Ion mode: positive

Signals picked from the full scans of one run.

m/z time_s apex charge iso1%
736.299 328 5.3e1 - -
141.956 329 6.8e1 - -
692.311 329 5.5e1 - -
145.954 330 8.4e1 - -
186.956 330 4.8e1 - -
158.961 333 1.2e2 - -
287.054 334 4.8e1 - -
111.017 336 7.3e1 - -
738.282 336 7.2e1 - -
140.955 336 6.0e1 - -
722.289 337 3.4e3 1 42
530.243 337 1.1e3 1 32
720.272 337 4.2e2 1 54
193.048 337 2.9e2 - -
389.600 337 2.5e2 2 48
692.275 337 2.1e2 1 41
390.598 337 1.1e2 - -
736.266 337 1.0e2 1 73
388.593 337 7.0e1 2 76
457.202 337 6.7e1 - -
388.100 337 6.0e1 - -
770.276 337 5.4e1 - -
317.062 338 9.7e1 - -
140.952 339 6.2e1 - -
186.963 340 8.4e1 - -
137.964 340 5.6e1 - -
202.124 344 3.9e2 - -
603.275 345 1.1e2 - -
777.327 345 6.4e1 - -
140.990 348 6.7e1 - -
111.017 348 6.4e1 - -
154.967 352 4.8e1 - -
838.223 357 1.3e2 - -
791.216 357 7.7e1 - -
789.219 357 7.6e1 - -
840.228 357 6.6e1 - -
863.190 357 5.7e1 - -
736.302 358 3.3e4 1 41
544.259 358 3.0e3 1 35
734.286 358 1.5e3 1 57
